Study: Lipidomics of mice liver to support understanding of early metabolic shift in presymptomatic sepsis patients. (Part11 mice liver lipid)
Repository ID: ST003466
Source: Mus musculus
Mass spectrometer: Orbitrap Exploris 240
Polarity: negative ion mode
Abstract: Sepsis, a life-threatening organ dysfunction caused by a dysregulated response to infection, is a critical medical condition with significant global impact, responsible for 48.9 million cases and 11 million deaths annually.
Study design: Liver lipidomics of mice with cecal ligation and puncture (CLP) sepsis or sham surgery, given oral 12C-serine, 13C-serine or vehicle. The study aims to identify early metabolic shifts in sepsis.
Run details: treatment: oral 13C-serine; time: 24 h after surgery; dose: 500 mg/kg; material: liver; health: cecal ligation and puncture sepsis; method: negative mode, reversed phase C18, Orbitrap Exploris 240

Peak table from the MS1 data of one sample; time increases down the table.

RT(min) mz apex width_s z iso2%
12.42 294.885 1.5e5 156 - -
12.42 554.869 6.6e4 127 - -
12.43 726.544 1.1e5 12 1 -
12.46 378.858 6.6e4 127 - -
12.47 352.854 1.1e5 3 - -
12.47 313.968 6.8e4 13 - -
12.49 855.659 2.9e5 13 1 -
12.49 884.569 1.0e5 14 1 -
12.50 1048.123 8.0e4 10 1 -
12.51 968.581 1.7e5 15 1 24
12.51 1046.124 1.3e5 10 - -
12.51 776.341 1.0e5 10 1 97
12.51 1044.127 9.6e4 11 1 -
12.51 316.887 7.4e4 127 - -
12.51 1054.157 7.2e4 11 1 -
12.51 203.074 6.1e4 16 - -
12.52 1098.539 9.5e4 13 1 -
12.52 857.665 9.1e4 12 - -
12.53 962.564 2.3e5 14 1 26
12.53 777.474 7.7e4 8 - -
12.54 299.866 6.3e4 154 - -
12.54 1092.523 5.6e4 11 - -
12.55 1047.125 1.0e5 11 - -
12.55 890.565 7.5e4 15 - -
12.56 1030.551 1.7e5 15 1 -
12.56 756.554 8.3e4 13 1 -
12.56 849.596 5.6e4 13 1 -
12.58 822.578 1.2e5 17 1 48
12.59 288.936 2.7e5 183 - -
12.60 829.644 5.6e4 15 - -
12.63 352.854 6.2e4 8 - -
12.63 227.894 6.0e4 3 - -
12.71 207.837 3.3e5 32 - -
12.71 220.814 9.0e4 29 - -
12.71 242.898 7.7e4 130 - -
12.71 219.892 7.0e4 50 - -
12.72 1079.188 6.6e4 13 1 -
12.73 1081.172 1.2e5 11 1 70
12.73 1011.200 8.6e4 13 1 74
12.73 1003.171 7.8e4 11 1 -
12.73 1001.172 6.7e4 10 1 -
12.77 794.570 3.0e5 13 1 23
12.82 768.554 5.7e4 13 1 -
12.83 638.834 1.5e5 137 - -
12.87 610.541 2.1e5 12 - -
12.87 818.570 8.7e4 14 1 26
12.87 627.531 6.2e4 11 - -
12.87 601.516 6.0e4 11 - -
12.87 612.548 5.9e4 13 - -
12.89 882.622 1.6e5 15 1 -
12.90 352.853 1.5e5 3 - -
12.90 200.859 1.2e5 3 - -
12.91 600.513 9.6e4 13 - -
12.93 611.545 1.1e5 13 - -
12.96 372.901 2.4e5 180 - -
13.03 356.923 6.7e4 136 - -
13.04 1081.173 1.3e5 11 1 74
13.04 1029.191 7.6e4 5 1 68
13.05 967.194 1.9e5 7 - -
13.05 966.195 1.8e5 7 - -
13.05 728.559 1.4e5 9 1 18
13.05 1079.188 9.7e4 7 - -
13.05 1003.170 8.9e4 6 1 55
13.05 1001.171 7.5e4 8 - -
13.06 755.341 1.9e5 6 - -
13.06 367.906 1.4e5 3 - -
13.06 239.949 1.3e5 4 - -
13.06 361.889 1.1e5 3 - -
13.06 225.897 1.0e5 5 - -
13.06 299.919 9.9e4 3 - -
13.06 429.876 9.0e4 5 - -
13.06 763.372 8.3e4 6 - -
13.06 512.166 8.0e4 18 - -
13.06 352.853 7.7e4 4 - -
13.06 1002.172 7.6e4 7 - -
13.06 225.798 7.0e4 3 - -
13.06 618.222 5.8e4 7 - -
13.06 416.074 5.7e4 7 - -
13.07 494.106 1.3e5 11 1 -
13.07 876.145 8.9e4 6 1 28
13.10 762.369 1.5e5 7 - -
13.10 756.337 1.4e5 7 1 19
13.10 764.367 1.2e5 6 1 -
13.10 777.345 7.0e4 6 1 26
13.10 277.184 6.6e4 10 - -
13.11 753.473 3.2e5 6 1 14
13.11 797.481 1.1e5 5 1 -
13.11 680.515 1.1e5 5 - -
13.11 671.484 1.0e5 5 1 45
13.11 698.502 9.2e4 5 1 -
13.11 748.502 7.4e4 5 - -
13.11 803.456 6.0e4 4 1 -
13.11 535.288 5.8e4 8 1 -
13.11 1116.212 5.7e4 5 - -
13.12 749.499 3.1e5 6 1 14
13.12 775.347 8.5e4 7 - -
13.13 339.200 1.8e5 23 - -
13.13 465.247 7.2e4 9 - -
13.13 238.932 6.1e4 10 - -
13.13 495.244 5.9e4 7 - -
